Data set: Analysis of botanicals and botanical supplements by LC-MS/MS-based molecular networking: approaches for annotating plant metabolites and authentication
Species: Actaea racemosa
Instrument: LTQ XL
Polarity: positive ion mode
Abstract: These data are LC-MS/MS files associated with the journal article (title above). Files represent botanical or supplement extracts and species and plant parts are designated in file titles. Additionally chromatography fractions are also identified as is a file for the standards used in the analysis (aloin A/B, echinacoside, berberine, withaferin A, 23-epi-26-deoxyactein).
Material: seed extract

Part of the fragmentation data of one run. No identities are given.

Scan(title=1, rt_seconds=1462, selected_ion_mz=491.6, ms2=[(258.9, 7), (321.3, 5), (333.3, 4), (361.4, 6), (365.3, 7), (375.4, 5), (387.4, 5), (390.4, 5), (393.4, 100), (399.4, 6), (405.3, 4), (415.4, 6), (421.4, 89), (422.4, 11), (429.4, 10), (431.5, 10), (433.3, 25), (434.5, 15), (447.5, 15), (455.7, 7), (459.6, 7), (461.3, 17), (462.7, 5), (463.5, 4), (473.6, 27), (474.5, 5), (476.5, 100), (491.5, 67)])

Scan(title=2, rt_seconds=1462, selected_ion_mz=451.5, ms2=[(173.1, 4), (239.2, 4), (265.2, 3), (267.2, 4), (297.4, 5), (301.4, 4), (307.2, 3), (311.5, 5), (321.2, 5), (323.4, 6), (325.3, 4), (335.3, 4), (359.4, 4), (363.4, 6), (371.4, 3), (375.4, 4), (377.4, 25), (379.5, 5), (381.4, 4), (387.5, 3), (389.4, 11), (391.3, 4), (393.5, 5), (405.5, 8), (407.4, 4), (415.5, 20), (423.6, 5), (433.5, 100)])

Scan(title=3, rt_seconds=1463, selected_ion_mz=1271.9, ms2=[(651.6, 24), (854.2, 28), (855.4, 60), (856.6, 24), (1038.2, 23), (1077.6, 47), (1083.4, 32), (1085.3, 22), (1086.9, 31), (1108.0, 26), (1135.4, 40), (1143.4, 62), (1146.7, 25), (1153.3, 45), (1154.5, 82), (1171.7, 22), (1201.6, 30), (1203.3, 62), (1205.7, 27), (1211.4, 45), (1213.6, 21), (1225.1, 24), (1227.0, 100), (1228.1, 55), (1231.1, 40), (1242.8, 53), (1252.7, 53), (1272.0, 44)])

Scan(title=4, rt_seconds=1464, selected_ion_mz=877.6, ms2=[(551.5, 5), (665.6, 70), (705.5, 9), (707.6, 9), (747.5, 100), (789.6, 4), (791.5, 6), (833.4, 25), (855.5, 10)])

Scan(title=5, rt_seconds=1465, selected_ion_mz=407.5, ms2=[(307.2, 10), (309.3, 6), (349.5, 15), (375.4, 13), (377.5, 100), (389.3, 21)])

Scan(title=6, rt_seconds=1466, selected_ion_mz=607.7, ms2=[(351.3, 2), (357.4, 2), (373.2, 2), (409.3, 2), (417.5, 4), (427.5, 2), (435.4, 4), (473.4, 3), (481.4, 2), (503.9, 3), (505.4, 3), (507.4, 3), (517.4, 2), (531.5, 3), (532.8, 2), (547.6, 28), (549.4, 23), (552.6, 2), (563.5, 3), (572.7, 2), (575.6, 5), (578.6, 10), (579.6, 3), (587.9, 3), (589.5, 17), (590.4, 3), (592.8, 2), (607.6, 100)])

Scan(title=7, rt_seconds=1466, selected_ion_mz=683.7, ms2=[(243.2, 3), (271.3, 3), (287.2, 5), (303.3, 3), (315.4, 3), (331.3, 9), (391.3, 4), (419.4, 17), (420.5, 3), (435.4, 10), (463.5, 5), (557.5, 17), (558.5, 5), (597.5, 84), (598.5, 29), (611.5, 7), (612.6, 3), (623.5, 10), (665.5, 8), (683.7, 100)])

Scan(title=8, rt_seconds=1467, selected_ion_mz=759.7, ms2=[(281.2, 4), (613.6, 39), (614.5, 5), (639.6, 4), (667.7, 5), (681.6, 6), (699.6, 100), (700.7, 13), (741.7, 18)])

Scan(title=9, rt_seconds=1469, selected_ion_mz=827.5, ms2=[(523.6, 27), (679.7, 16), (697.6, 6), (739.7, 58), (783.6, 100), (809.7, 3)])

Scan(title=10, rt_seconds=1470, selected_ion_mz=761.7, ms2=[(613.5, 4), (614.6, 14), (615.6, 31), (641.7, 4), (669.6, 5), (683.7, 5), (699.5, 4), (700.7, 10), (701.7, 100), (702.7, 8), (743.7, 17)])

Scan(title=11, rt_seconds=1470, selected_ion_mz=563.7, ms2=[(282.7, 2), (289.5, 2), (291.3, 2), (331.2, 4), (367.2, 1), (391.4, 2), (395.3, 2), (413.3, 2), (435.5, 4), (437.6, 3), (449.5, 3), (459.6, 4), (463.4, 4), (475.5, 2), (477.5, 2), (499.6, 2), (501.5, 3), (503.5, 10), (505.6, 5), (517.5, 3), (519.7, 2), (531.4, 4), (533.6, 3), (534.9, 4), (545.5, 23), (546.6, 1), (548.5, 2), (563.7, 100)])

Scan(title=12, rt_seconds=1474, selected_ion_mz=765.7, ms2=[(297.3, 12), (491.5, 100), (492.5, 8), (515.4, 53), (603.7, 3), (750.7, 7)])
